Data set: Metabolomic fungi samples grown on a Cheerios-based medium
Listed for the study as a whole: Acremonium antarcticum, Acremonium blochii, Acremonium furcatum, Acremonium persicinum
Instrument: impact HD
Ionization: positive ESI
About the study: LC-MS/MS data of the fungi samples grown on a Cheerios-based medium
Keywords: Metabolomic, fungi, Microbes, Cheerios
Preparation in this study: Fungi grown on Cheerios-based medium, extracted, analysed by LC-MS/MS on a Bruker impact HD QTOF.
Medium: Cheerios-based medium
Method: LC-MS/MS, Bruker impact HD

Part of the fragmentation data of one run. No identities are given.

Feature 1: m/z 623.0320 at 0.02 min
[287.948,0.081],
[289.943,0.095],
[331.955,0.133],
[351.960,0.102],
[393.970,0.308],
[413.976,0.210],
[415.973,0.164],
[455.986,0.242],
[475.994,0.291],
[477.989,0.490],
[540.005,1.000],
[541.007,0.132],
[558.015,0.360],
[623.030,0.772]

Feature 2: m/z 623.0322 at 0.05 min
[289.943,0.054],
[331.953,0.080],
[351.961,0.051],
[373.965,0.041],
[393.972,0.144],
[413.978,0.160],
[415.974,0.102],
[455.987,0.128],
[475.994,0.175],
[477.990,0.228],
[540.006,0.788],
[541.011,0.103],
[558.016,0.241],
[623.032,1.000]

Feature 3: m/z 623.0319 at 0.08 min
[289.944,0.054],
[331.953,0.082],
[351.961,0.087],
[393.971,0.172],
[413.979,0.100],
[415.973,0.115],
[455.988,0.153],
[457.985,0.063],
[475.995,0.178],
[477.989,0.338],
[540.006,0.809],
[541.010,0.108],
[558.016,0.320],
[623.032,1.000]

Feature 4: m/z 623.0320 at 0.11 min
[289.944,0.058],
[331.955,0.075],
[351.963,0.056],
[393.969,0.109],
[413.976,0.099],
[415.972,0.104],
[455.989,0.138],
[457.983,0.067],
[475.995,0.136],
[477.990,0.306],
[540.007,0.745],
[541.006,0.100],
[558.015,0.250],
[623.033,1.000]

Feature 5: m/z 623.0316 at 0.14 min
[331.957,0.077],
[351.959,0.068],
[353.956,0.047],
[393.971,0.102],
[413.978,0.105],
[415.972,0.100],
[455.987,0.120],
[457.981,0.053],
[475.995,0.167],
[477.989,0.312],
[540.006,0.725],
[541.012,0.076],
[558.017,0.244],
[623.032,1.000]

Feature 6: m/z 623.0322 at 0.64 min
[289.941,0.045],
[331.955,0.066],
[351.961,0.060],
[393.971,0.166],
[413.975,0.092],
[415.975,0.089],
[455.990,0.130],
[457.987,0.049],
[475.994,0.155],
[477.990,0.273],
[540.006,0.705],
[541.009,0.117],
[558.018,0.262],
[623.032,1.000]

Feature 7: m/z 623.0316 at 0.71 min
[289.945,0.044],
[331.955,0.075],
[351.962,0.056],
[393.971,0.159],
[413.975,0.117],
[415.973,0.091],
[455.990,0.136],
[475.992,0.161],
[477.991,0.315],
[540.006,0.759],
[541.009,0.121],
[558.017,0.263],
[559.020,0.042],
[623.032,1.000]

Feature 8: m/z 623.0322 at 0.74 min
[289.942,0.054],
[331.955,0.094],
[351.961,0.101],
[353.954,0.050],
[393.970,0.166],
[413.978,0.101],
[415.975,0.110],
[455.985,0.125],
[475.994,0.190],
[477.990,0.304],
[540.006,0.808],
[541.006,0.087],
[558.016,0.287],
[623.032,1.000]

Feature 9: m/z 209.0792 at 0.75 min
[81.075,0.072],
[95.049,0.055],
[122.072,0.063],
[124.049,0.088],
[137.070,0.258],
[146.060,0.082],
[164.072,0.101],
[192.077,1.000]

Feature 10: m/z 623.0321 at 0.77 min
[287.945,0.045],
[331.954,0.107],
[351.961,0.062],
[393.972,0.164],
[413.976,0.109],
[415.970,0.104],
[455.989,0.139],
[457.985,0.046],
[475.993,0.142],
[477.989,0.290],
[540.005,0.776],
[541.008,0.073],
[558.016,0.234],
[623.032,1.000]

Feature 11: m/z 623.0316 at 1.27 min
[291.936,0.044],
[329.959,0.044],
[331.954,0.107],
[351.961,0.052],
[393.970,0.184],
[413.978,0.106],
[415.972,0.104],
[455.986,0.157],
[475.992,0.161],
[477.989,0.286],
[540.006,0.765],
[541.008,0.108],
[558.017,0.240],
[623.032,1.000]

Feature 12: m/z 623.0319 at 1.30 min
[289.942,0.049],
[331.953,0.102],
[351.960,0.050],
[393.972,0.216],
[413.978,0.128],
[415.972,0.143],
[455.987,0.153],
[457.985,0.050],
[475.994,0.186],
[477.989,0.317],
[540.007,0.856],
[541.009,0.096],
[558.016,0.284],
[623.032,1.000]

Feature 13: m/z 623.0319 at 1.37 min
[289.943,0.062],
[331.954,0.087],
[351.963,0.073],
[393.970,0.191],
[413.979,0.113],
[415.974,0.103],
[455.987,0.165],
[457.983,0.053],
[475.993,0.161],
[477.989,0.326],
[540.005,0.894],
[541.010,0.102],
[558.014,0.292],
[623.033,1.000]

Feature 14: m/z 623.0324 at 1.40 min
[289.943,0.056],
[331.956,0.105],
[351.962,0.051],
[353.954,0.049],
[393.969,0.205],
[413.976,0.133],
[415.974,0.123],
[455.988,0.163],
[475.993,0.162],
[477.990,0.318],
[540.007,0.898],
[541.011,0.105],
[558.018,0.319],
[623.033,1.000]

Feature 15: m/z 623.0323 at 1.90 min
[289.944,0.043],
[331.955,0.093],
[351.960,0.063],
[393.971,0.194],
[413.978,0.083],
[415.973,0.123],
[455.990,0.147],
[457.983,0.052],
[475.994,0.187],
[477.990,0.360],
[540.006,0.922],
[541.009,0.085],
[558.017,0.286],
[623.033,1.000]

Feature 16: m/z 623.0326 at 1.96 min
[331.955,0.068],
[351.958,0.060],
[393.973,0.186],
[413.976,0.082],
[415.969,0.105],
[455.987,0.129],
[457.976,0.052],
[475.994,0.172],
[477.989,0.299],
[478.991,0.050],
[540.005,0.786],
[541.008,0.098],
[558.018,0.282],
[623.031,1.000]

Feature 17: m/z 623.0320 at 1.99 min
[331.955,0.074],
[351.958,0.046],
[393.971,0.148],
[413.977,0.087],
[415.973,0.096],
[455.988,0.139],
[475.995,0.180],
[477.989,0.321],
[478.993,0.052],
[540.006,0.804],
[541.011,0.085],
[558.015,0.255],
[559.022,0.042],
[623.032,1.000]

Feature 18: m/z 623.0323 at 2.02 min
[331.954,0.104],
[351.961,0.082],
[353.956,0.045],
[393.970,0.168],
[413.976,0.113],
[415.972,0.123],
[455.986,0.149],
[475.993,0.156],
[477.992,0.292],
[478.985,0.047],
[540.007,0.865],
[541.010,0.116],
[558.018,0.267],
[623.033,1.000]

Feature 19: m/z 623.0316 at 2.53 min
[329.962,0.051],
[331.955,0.075],
[351.961,0.059],
[393.971,0.172],
[413.977,0.109],
[415.973,0.098],
[455.989,0.105],
[457.983,0.043],
[475.992,0.165],
[477.990,0.268],
[540.006,0.713],
[541.008,0.103],
[558.017,0.244],
[623.032,1.000]

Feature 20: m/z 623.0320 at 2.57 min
[289.943,0.051],
[331.955,0.088],
[351.961,0.071],
[393.971,0.161],
[413.976,0.110],
[415.972,0.116],
[455.987,0.157],
[457.984,0.062],
[475.994,0.166],
[477.993,0.241],
[540.007,0.769],
[541.005,0.099],
[558.015,0.281],
[623.032,1.000]

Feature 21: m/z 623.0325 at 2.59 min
[331.954,0.067],
[351.962,0.062],
[353.957,0.054],
[393.971,0.170],
[413.979,0.124],
[415.973,0.127],
[455.988,0.149],
[475.994,0.202],
[477.991,0.395],
[478.990,0.050],
[540.006,0.783],
[541.009,0.097],
[558.017,0.266],
[623.032,1.000]

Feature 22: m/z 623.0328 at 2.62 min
[331.953,0.079],
[351.960,0.062],
[393.971,0.152],
[413.980,0.108],
[415.974,0.110],
[455.988,0.150],
[457.983,0.053],
[475.996,0.208],
[477.990,0.291],
[478.990,0.046],
[540.006,0.786],
[541.007,0.110],
[558.018,0.270],
[623.032,1.000]

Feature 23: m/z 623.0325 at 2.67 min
[289.944,0.045],
[331.955,0.063],
[351.960,0.071],
[393.969,0.169],
[413.977,0.080],
[415.973,0.130],
[455.988,0.149],
[457.986,0.055],
[475.995,0.163],
[477.990,0.330],
[540.005,0.797],
[541.007,0.075],
[558.017,0.237],
[623.032,1.000]

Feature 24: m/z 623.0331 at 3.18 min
[289.944,0.051],
[331.954,0.069],
[351.959,0.046],
[393.973,0.147],
[413.980,0.084],
[415.972,0.109],
[455.987,0.170],
[457.980,0.057],
[475.993,0.196],
[477.990,0.291],
[540.007,0.836],
[541.009,0.095],
[558.019,0.258],
[623.031,1.000]

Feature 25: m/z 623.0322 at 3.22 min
[289.945,0.049],
[331.953,0.101],
[351.958,0.054],
[393.973,0.154],
[413.979,0.117],
[415.973,0.108],
[416.959,0.045],
[455.989,0.161],
[475.992,0.178],
[477.989,0.318],
[540.006,0.906],
[541.010,0.085],
[558.016,0.270],
[623.032,1.000]

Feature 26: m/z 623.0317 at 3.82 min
[287.947,0.054],
[289.944,0.042],
[331.954,0.065],
[351.962,0.065],
[393.969,0.169],
[413.977,0.107],
[415.971,0.116],
[455.987,0.140],
[475.994,0.162],
[477.990,0.304],
[540.006,0.856],
[541.008,0.114],
[558.016,0.261],
[623.031,1.000]

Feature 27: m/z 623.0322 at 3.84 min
[289.943,0.066],
[331.955,0.098],
[351.959,0.075],
[393.970,0.156],
[413.976,0.114],
[415.971,0.123],
[455.988,0.125],
[457.981,0.065],
[475.992,0.186],
[477.990,0.286],
[540.006,0.731],
[541.009,0.107],
[558.015,0.274],
[623.032,1.000]

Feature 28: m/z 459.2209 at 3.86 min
[99.044,0.047],
[109.066,0.047],
[121.101,0.046],
[123.041,0.049],
[123.082,0.076],
[137.058,0.078],
[139.079,0.055],
[149.059,0.048],
[177.055,0.091],
[207.066,1.000],
[208.069,0.113],
[255.123,0.051],
[399.177,0.046],
[417.194,0.147]

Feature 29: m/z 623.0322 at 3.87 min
[289.943,0.059],
[331.953,0.074],
[351.957,0.053],
[393.971,0.155],
[413.978,0.136],
[415.971,0.098],
[455.985,0.138],
[475.994,0.189],
[477.990,0.291],
[478.987,0.046],
[540.006,0.846],
[541.006,0.073],
[558.018,0.263],
[623.032,1.000]

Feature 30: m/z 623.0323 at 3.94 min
[289.944,0.060],
[331.954,0.085],
[351.961,0.065],
[393.971,0.158],
[413.978,0.133],
[415.974,0.095],
[455.990,0.120],
[457.987,0.049],
[475.993,0.217],
[477.990,0.330],
[540.006,0.889],
[541.009,0.127],
[558.016,0.279],
[623.030,1.000]

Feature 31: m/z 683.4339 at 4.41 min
[86.098,0.226],
[123.042,0.163],
[137.059,0.116],
[168.101,0.101],
[209.081,0.107],
[219.135,0.101],
[281.185,0.324],
[299.195,0.213],
[398.243,1.000],
[399.246,0.178],
[465.306,0.121],
[552.333,0.110],
[570.353,0.134],
[683.436,0.167]

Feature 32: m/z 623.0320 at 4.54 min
[289.945,0.044],
[331.954,0.070],
[393.971,0.157],
[413.976,0.067],
[415.974,0.080],
[437.193,0.062],
[455.987,0.118],
[475.994,0.161],
[477.990,0.267],
[540.006,0.795],
[541.009,0.076],
[558.016,0.235],
[559.018,0.049],
[623.033,1.000]

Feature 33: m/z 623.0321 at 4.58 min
[331.955,0.089],
[353.962,0.051],
[393.971,0.140],
[395.967,0.044],
[413.980,0.105],
[415.973,0.109],
[455.987,0.174],
[457.984,0.064],
[475.995,0.183],
[477.990,0.341],
[540.007,0.909],
[541.013,0.118],
[558.017,0.238],
[623.033,1.000]

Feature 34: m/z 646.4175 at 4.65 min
[84.081,0.199],
[126.091,1.000],
[136.076,0.150],
[143.118,0.080],
[198.223,0.735],
[199.225,0.087],
[223.108,0.104],
[251.103,0.109],
[285.255,0.112],
[306.182,0.209],
[334.178,0.132],
[403.198,0.090],
[421.208,0.164],
[483.355,0.132]

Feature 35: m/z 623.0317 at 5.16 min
[133.087,0.050],
[277.217,0.059],
[331.955,0.090],
[393.972,0.180],
[413.978,0.080],
[415.972,0.115],
[455.987,0.125],
[457.984,0.045],
[475.994,0.200],
[477.990,0.226],
[540.006,0.683],
[541.005,0.079],
[558.014,0.214],
[623.032,1.000]

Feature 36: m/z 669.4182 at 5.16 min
[123.044,0.092],
[123.079,0.066],
[137.057,0.107],
[181.085,0.126],
[197.083,0.067],
[209.077,0.066],
[221.113,0.077],
[237.112,0.131],
[251.126,0.077],
[253.102,0.064],
[267.122,0.084],
[309.171,0.068],
[329.160,0.057],
[669.420,1.000]

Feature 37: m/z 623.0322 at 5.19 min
[331.953,0.085],
[351.960,0.100],
[355.259,0.105],
[393.971,0.205],
[413.978,0.129],
[415.971,0.094],
[455.987,0.136],
[475.994,0.222],
[477.989,0.347],
[525.365,0.080],
[540.005,0.905],
[541.010,0.116],
[558.019,0.314],
[623.031,1.000]

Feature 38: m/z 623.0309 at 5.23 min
[289.940,0.058],
[331.952,0.076],
[351.961,0.087],
[393.971,0.143],
[413.978,0.104],
[415.973,0.114],
[455.987,0.174],
[475.993,0.156],
[477.991,0.306],
[540.007,0.817],
[541.007,0.093],
[558.016,0.252],
[559.022,0.052],
[623.033,1.000]

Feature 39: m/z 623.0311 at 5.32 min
[289.943,0.061],
[331.954,0.100],
[351.961,0.065],
[393.968,0.172],
[395.967,0.066],
[413.974,0.083],
[415.973,0.129],
[455.989,0.137],
[475.995,0.192],
[477.989,0.334],
[540.007,0.885],
[541.013,0.101],
[558.017,0.275],
[623.033,1.000]

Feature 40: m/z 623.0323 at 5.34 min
[289.943,0.071],
[331.953,0.077],
[351.961,0.083],
[393.970,0.139],
[413.979,0.093],
[415.975,0.079],
[455.989,0.153],
[475.994,0.174],
[477.989,0.281],
[483.370,0.072],
[540.006,0.804],
[541.011,0.100],
[558.018,0.256],
[623.032,1.000]

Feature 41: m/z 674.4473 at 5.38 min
[97.064,0.014],
[109.103,0.015],
[123.042,0.016],
[123.080,0.025],
[137.057,0.025],
[181.085,0.029],
[184.072,0.055],
[255.120,0.024],
[329.160,0.015],
[490.326,0.016],
[575.379,0.116],
[576.383,0.034],
[577.383,0.014],
[674.448,1.000]

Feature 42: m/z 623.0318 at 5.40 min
[123.042,0.062],
[331.953,0.081],
[393.971,0.178],
[413.977,0.100],
[415.975,0.110],
[455.989,0.143],
[475.996,0.143],
[477.994,0.250],
[478.986,0.051],
[540.006,0.719],
[541.007,0.074],
[558.014,0.229],
[559.018,0.055],
[623.034,1.000]

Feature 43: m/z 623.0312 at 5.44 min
[123.042,0.080],
[331.951,0.048],
[351.962,0.072],
[393.969,0.180],
[413.978,0.134],
[415.973,0.155],
[455.986,0.143],
[475.992,0.185],
[477.987,0.268],
[540.006,0.791],
[541.013,0.099],
[558.016,0.305],
[559.012,0.061],
[623.032,1.000]

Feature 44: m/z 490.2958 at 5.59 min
[107.049,0.141],
[123.080,0.032],
[159.116,0.052],
[171.118,0.034],
[185.133,0.034],
[191.070,0.045],
[199.148,0.043],
[255.211,0.161],
[256.214,0.044],
[257.226,0.038],
[283.207,1.000],
[284.210,0.246],
[487.362,0.068],
[488.366,0.046]

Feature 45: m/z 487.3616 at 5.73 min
[95.088,0.068],
[99.044,0.046],
[109.102,0.042],
[113.058,0.057],
[122.097,0.033],
[123.044,0.033],
[123.081,0.066],
[123.118,0.032],
[133.104,0.037],
[139.072,0.033],
[149.134,0.032],
[179.105,0.043],
[209.080,0.053],
[487.363,1.000]

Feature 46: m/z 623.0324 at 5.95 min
[123.043,0.050],
[125.992,0.043],
[291.937,0.071],
[331.954,0.086],
[393.970,0.136],
[413.975,0.077],
[415.973,0.090],
[455.989,0.169],
[475.993,0.103],
[477.989,0.268],
[540.006,0.762],
[541.009,0.089],
[558.017,0.241],
[623.033,1.000]

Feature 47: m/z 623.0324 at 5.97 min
[237.109,0.053],
[269.937,0.055],
[331.955,0.070],
[351.960,0.083],
[393.970,0.124],
[413.977,0.101],
[415.971,0.078],
[455.986,0.093],
[475.995,0.183],
[477.990,0.256],
[540.006,0.839],
[541.005,0.076],
[558.015,0.191],
[623.032,1.000]

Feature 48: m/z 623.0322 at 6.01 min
[123.042,0.082],
[123.081,0.057],
[331.950,0.076],
[351.958,0.075],
[393.971,0.158],
[413.975,0.107],
[415.970,0.073],
[455.983,0.128],
[475.996,0.140],
[477.989,0.269],
[540.005,0.837],
[541.007,0.075],
[558.018,0.260],
[623.032,1.000]

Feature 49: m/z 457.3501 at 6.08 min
[97.065,0.093],
[109.064,0.067],
[109.102,0.095],
[111.081,0.074],
[123.042,0.152],
[123.080,0.099],
[137.058,0.114],
[169.089,0.067],
[193.085,0.073],
[195.102,0.070],
[197.080,0.105],
[209.079,0.088],
[255.122,0.066],
[457.350,1.000]

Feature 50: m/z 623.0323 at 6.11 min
[123.042,0.084],
[137.059,0.065],
[331.956,0.076],
[351.961,0.072],
[393.973,0.180],
[413.975,0.125],
[415.972,0.114],
[455.985,0.210],
[475.996,0.171],
[477.989,0.337],
[540.007,0.914],
[541.008,0.115],
[558.015,0.300],
[623.032,1.000]

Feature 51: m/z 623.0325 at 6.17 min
[289.947,0.066],
[323.148,0.053],
[331.953,0.088],
[351.958,0.070],
[393.969,0.208],
[413.978,0.111],
[415.975,0.156],
[455.986,0.138],
[475.995,0.182],
[477.990,0.309],
[540.006,0.837],
[541.006,0.121],
[558.019,0.231],
[623.032,1.000]

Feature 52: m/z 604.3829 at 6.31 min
[123.041,0.044],
[123.081,0.030],
[137.058,0.042],
[153.093,0.029],
[193.082,0.030],
[209.078,0.033],
[255.120,0.045],
[309.281,0.040],
[329.159,0.062],
[546.305,0.035],
[548.319,0.073],
[549.321,0.038],
[602.368,0.603],
[604.381,1.000]

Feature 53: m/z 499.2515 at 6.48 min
[123.042,1.000],
[123.080,0.319],
[137.058,0.305],
[179.067,0.240],
[181.085,0.616],
[183.062,0.312],
[195.100,0.282],
[209.078,0.361],
[237.111,0.280],
[253.105,0.241],
[255.120,0.368],
[295.152,0.339],
[497.272,0.260],
[499.247,0.263]

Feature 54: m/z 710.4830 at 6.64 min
[256.133,0.278],
[284.129,0.883],
[286.145,0.447],
[302.138,0.887],
[312.121,0.263],
[330.134,0.994],
[332.150,0.255],
[348.146,0.783],
[358.200,0.283],
[376.139,1.000],
[377.145,0.294],
[386.198,0.478],
[394.151,0.405],
[404.206,0.353]

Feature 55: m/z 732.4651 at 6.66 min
[123.042,0.057],
[137.057,0.056],
[184.073,0.035],
[195.101,0.032],
[197.079,0.042],
[209.079,0.041],
[237.110,0.031],
[255.119,0.051],
[573.489,0.091],
[574.493,0.035],
[674.387,0.051],
[676.397,0.041],
[730.449,0.716],
[732.465,1.000]

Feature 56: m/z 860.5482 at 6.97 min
[123.042,0.045],
[137.059,0.028],
[195.100,0.029],
[197.078,0.035],
[209.077,0.030],
[237.112,0.029],
[253.106,0.020],
[255.120,0.030],
[283.118,0.018],
[441.211,0.021],
[471.218,0.018],
[804.485,0.043],
[858.534,0.313],
[860.548,1.000]

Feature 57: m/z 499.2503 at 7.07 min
[123.042,1.000],
[137.056,0.398],
[179.068,0.336],
[181.083,0.901],
[195.100,0.581],
[197.080,0.376],
[209.080,0.337],
[237.113,0.365],
[251.125,0.407],
[253.106,0.322],
[255.122,0.683],
[267.121,0.328],
[295.152,0.449],
[497.264,0.305]

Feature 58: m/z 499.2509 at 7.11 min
[121.064,0.402],
[123.042,1.000],
[137.056,0.501],
[177.089,0.419],
[181.084,0.667],
[183.064,0.458],
[193.084,0.450],
[195.099,0.545],
[209.080,0.385],
[237.113,0.402],
[253.104,0.493],
[255.121,0.555],
[295.152,0.378],
[497.271,0.368]

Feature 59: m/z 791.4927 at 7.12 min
[123.041,0.036],
[137.060,0.016],
[181.084,0.014],
[183.064,0.017],
[209.081,0.017],
[223.094,0.014],
[237.110,0.017],
[255.120,0.027],
[387.196,0.022],
[415.195,0.016],
[735.427,0.046],
[736.432,0.026],
[788.519,0.020],
[791.492,1.000]

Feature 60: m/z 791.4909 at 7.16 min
[123.041,0.012],
[137.057,0.007],
[181.084,0.007],
[184.075,0.006],
[197.081,0.008],
[209.079,0.007],
[255.122,0.006],
[279.158,0.006],
[661.353,0.011],
[735.433,0.046],
[736.435,0.020],
[788.539,0.011],
[789.548,0.008],
[791.492,1.000]

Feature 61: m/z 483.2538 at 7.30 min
[122.096,1.000],
[123.042,0.705],
[137.057,0.437],
[179.069,0.334],
[181.082,0.739],
[195.101,0.531],
[209.078,0.426],
[223.096,0.514],
[235.131,0.323],
[237.110,0.677],
[253.141,0.344],
[277.141,0.378],
[295.152,0.407],
[483.257,0.424]

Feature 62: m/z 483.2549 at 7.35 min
[122.097,1.000],
[123.042,0.584],
[137.057,0.282],
[165.052,0.202],
[179.069,0.234],
[181.084,0.352],
[193.084,0.258],
[195.101,0.354],
[209.080,0.265],
[223.094,0.280],
[235.132,0.257],
[237.111,0.638],
[277.141,0.263],
[293.171,0.201]

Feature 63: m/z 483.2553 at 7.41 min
[122.096,1.000],
[123.042,0.687],
[163.075,0.255],
[179.069,0.264],
[181.084,0.396],
[193.083,0.211],
[195.100,0.230],
[209.080,0.383],
[223.094,0.391],
[235.132,0.346],
[237.110,0.304],
[251.126,0.300],
[255.121,0.280],
[483.260,0.209]

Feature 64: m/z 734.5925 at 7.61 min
[123.041,0.252],
[137.058,0.122],
[181.083,0.127],
[223.094,0.094],
[235.134,0.099],
[236.150,0.135],
[237.112,0.091],
[255.118,0.116],
[329.157,0.114],
[385.185,0.118],
[472.364,0.296],
[473.369,0.089],
[498.379,0.347],
[734.594,1.000]

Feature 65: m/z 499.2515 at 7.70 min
[123.042,1.000],
[137.056,0.537],
[179.068,0.399],
[179.104,0.411],
[181.083,0.712],
[195.099,0.632],
[223.095,0.438],
[235.134,0.387],
[237.109,0.560],
[251.124,0.339],
[255.123,0.459],
[295.152,0.388],
[309.169,0.388],
[311.149,0.284]

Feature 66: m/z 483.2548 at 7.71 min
[122.097,1.000],
[123.042,0.881],
[179.071,0.204],
[179.108,0.211],
[181.084,0.320],
[183.063,0.210],
[193.083,0.208],
[195.098,0.281],
[209.080,0.347],
[235.131,0.267],
[237.106,0.250],
[251.126,0.211],
[255.120,0.205],
[481.247,0.193]

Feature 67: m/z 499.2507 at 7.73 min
[122.098,0.441],
[123.042,1.000],
[137.058,0.386],
[181.083,0.652],
[195.101,0.384],
[197.080,0.263],
[209.079,0.360],
[223.095,0.317],
[237.111,0.520],
[239.125,0.269],
[251.124,0.261],
[255.120,0.565],
[267.120,0.354],
[295.153,0.414]

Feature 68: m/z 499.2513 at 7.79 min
[122.098,0.428],
[123.042,1.000],
[137.057,0.591],
[179.070,0.277],
[181.084,0.788],
[183.063,0.281],
[195.098,0.364],
[197.078,0.294],
[223.097,0.321],
[237.110,0.660],
[251.123,0.271],
[253.108,0.256],
[255.122,0.507],
[295.150,0.260]

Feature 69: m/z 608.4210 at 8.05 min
[123.043,0.160],
[137.058,0.126],
[179.071,0.111],
[181.084,0.176],
[193.085,0.150],
[197.079,0.146],
[223.098,0.115],
[237.111,0.171],
[255.121,0.114],
[295.150,0.182],
[307.151,0.140],
[605.424,0.311],
[606.438,0.160],
[608.421,1.000]

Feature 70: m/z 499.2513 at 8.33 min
[121.063,0.316],
[123.042,1.000],
[137.056,0.648],
[179.106,0.333],
[181.083,0.711],
[193.084,0.326],
[195.099,0.495],
[197.079,0.314],
[209.080,0.302],
[221.115,0.341],
[235.132,0.279],
[237.108,0.457],
[253.105,0.264],
[255.121,0.420]

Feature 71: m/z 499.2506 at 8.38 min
[122.096,0.442],
[123.042,0.946],
[137.059,0.450],
[181.084,1.000],
[183.062,0.409],
[193.083,0.446],
[195.098,0.363],
[197.080,0.410],
[209.079,0.408],
[237.109,0.566],
[251.130,0.430],
[255.121,0.601],
[295.154,0.386],
[499.252,0.441]

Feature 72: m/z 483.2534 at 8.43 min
[121.063,0.316],
[122.097,1.000],
[123.042,0.582],
[179.068,0.316],
[181.085,0.441],
[195.101,0.357],
[197.079,0.352],
[223.094,0.385],
[235.131,0.373],
[237.109,0.572],
[255.120,0.406],
[295.154,0.472],
[351.176,0.357],
[483.255,0.349]

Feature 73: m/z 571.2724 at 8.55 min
[123.043,0.861],
[137.057,0.715],
[179.105,0.344],
[181.085,0.531],
[193.083,0.373],
[195.101,0.381],
[197.078,0.423],
[209.078,0.496],
[237.111,0.524],
[255.120,0.672],
[267.119,0.344],
[295.151,0.400],
[313.162,0.490],
[329.158,1.000]

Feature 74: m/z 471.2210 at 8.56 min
[121.061,0.237],
[123.041,0.923],
[137.057,0.512],
[179.103,0.237],
[181.084,0.502],
[195.098,0.255],
[209.078,1.000],
[221.117,0.239],
[223.094,0.422],
[237.109,0.333],
[255.121,0.517],
[267.121,0.472],
[281.134,0.259],
[469.244,0.449]

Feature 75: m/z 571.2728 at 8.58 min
[123.041,0.750],
[137.058,0.478],
[181.084,1.000],
[193.084,0.327],
[195.100,0.541],
[209.080,0.420],
[221.114,0.416],
[251.126,0.325],
[253.103,0.380],
[255.121,0.454],
[295.118,0.352],
[311.149,0.440],
[313.161,0.351],
[329.157,0.582]

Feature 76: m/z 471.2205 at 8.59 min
[122.097,0.409],
[123.043,0.732],
[179.069,0.333],
[179.104,0.341],
[181.084,0.940],
[195.100,0.625],
[209.079,1.000],
[237.113,0.346],
[255.121,0.421],
[267.123,0.441],
[279.125,0.351],
[281.137,0.394],
[341.161,0.384],
[469.240,0.356]

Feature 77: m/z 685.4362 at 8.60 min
[123.042,0.010],
[685.436,1.000]

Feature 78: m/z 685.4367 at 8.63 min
[685.436,1.000]

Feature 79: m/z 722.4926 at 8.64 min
[439.205,0.027],
[495.267,0.125],
[496.270,0.043],
[551.330,0.150],
[552.334,0.054],
[607.393,0.139],
[608.395,0.055],
[663.456,0.092],
[664.460,0.041],
[685.437,1.000],
[686.441,0.206]

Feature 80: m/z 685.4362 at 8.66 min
[123.042,0.005],
[685.436,1.000]

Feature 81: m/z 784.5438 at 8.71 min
[122.097,1.000],
[123.043,0.139],
[123.099,0.110],
[137.058,0.114],
[181.083,0.158],
[193.083,0.074],
[195.100,0.073],
[223.094,0.097],
[253.104,0.093],
[255.120,0.110],
[267.121,0.087],
[295.153,0.103],
[329.161,0.074],
[425.214,0.072]

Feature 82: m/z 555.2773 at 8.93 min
[122.097,0.544],
[123.042,1.000],
[137.059,0.609],
[181.084,0.640],
[195.101,0.499],
[197.077,0.418],
[209.081,0.356],
[221.116,0.354],
[223.096,0.379],
[237.110,0.666],
[255.121,0.433],
[295.119,0.305],
[295.151,0.424],
[311.148,0.423]

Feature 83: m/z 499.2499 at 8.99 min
[123.041,1.000],
[137.058,0.294],
[181.082,0.807],
[183.062,0.341],
[195.099,0.366],
[197.079,0.492],
[223.093,0.340],
[237.111,0.516],
[251.126,0.323],
[253.107,0.309],
[255.119,0.668],
[295.152,0.294],
[309.165,0.313],
[497.398,0.423]

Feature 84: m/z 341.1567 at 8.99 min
[95.047,0.127],
[123.040,0.212],
[180.072,0.120],
[183.062,0.506],
[191.066,0.120],
[193.081,0.175],
[209.079,1.000],
[211.094,0.143],
[223.093,0.112],
[225.071,0.110],
[255.119,0.193],
[265.106,0.176],
[339.176,0.242],
[341.158,0.403]

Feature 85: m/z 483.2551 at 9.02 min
[122.097,0.669],
[123.042,1.000],
[137.058,0.504],
[179.068,0.410],
[181.084,0.638],
[193.084,0.460],
[195.101,0.647],
[209.077,0.696],
[223.094,0.411],
[237.109,0.874],
[251.126,0.386],
[255.120,0.511],
[295.152,0.744],
[483.256,0.485]

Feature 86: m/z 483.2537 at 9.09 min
[121.062,0.535],
[123.043,1.000],
[137.057,0.353],
[165.051,0.330],
[179.069,0.333],
[181.084,0.579],
[183.065,0.338],
[195.101,0.396],
[209.080,0.386],
[223.095,0.330],
[237.110,0.794],
[295.155,0.411],
[351.178,0.448],
[483.256,0.534]

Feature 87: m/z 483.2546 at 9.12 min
[121.062,0.394],
[122.097,0.510],
[123.043,1.000],
[179.069,0.374],
[181.084,0.976],
[193.083,0.378],
[195.100,0.376],
[209.079,0.542],
[223.094,0.441],
[237.110,0.936],
[255.120,0.424],
[295.150,0.454],
[351.182,0.381],
[483.256,0.558]

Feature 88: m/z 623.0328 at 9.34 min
[323.144,0.052],
[331.952,0.056],
[351.961,0.074],
[373.965,0.051],
[393.971,0.133],
[413.976,0.081],
[415.972,0.070],
[455.990,0.149],
[475.994,0.128],
[477.990,0.304],
[540.007,0.804],
[541.011,0.077],
[558.017,0.254],
[623.032,1.000]

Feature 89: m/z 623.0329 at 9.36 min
[331.955,0.073],
[333.951,0.046],
[351.961,0.053],
[393.973,0.126],
[413.978,0.080],
[415.972,0.071],
[455.989,0.148],
[457.987,0.055],
[475.995,0.189],
[477.988,0.255],
[540.006,0.724],
[541.010,0.067],
[558.017,0.300],
[623.031,1.000]

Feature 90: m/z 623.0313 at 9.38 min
[290.925,0.048],
[331.954,0.072],
[351.958,0.077],
[393.971,0.140],
[413.978,0.098],
[415.970,0.097],
[455.984,0.114],
[475.990,0.168],
[477.990,0.250],
[478.983,0.059],
[540.006,0.769],
[541.008,0.089],
[558.016,0.237],
[623.032,1.000]

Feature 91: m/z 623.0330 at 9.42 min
[331.956,0.057],
[351.960,0.080],
[353.956,0.052],
[393.971,0.150],
[413.977,0.140],
[415.971,0.085],
[455.989,0.134],
[457.988,0.042],
[475.994,0.138],
[477.991,0.270],
[540.006,0.762],
[541.012,0.085],
[558.015,0.247],
[623.033,1.000]
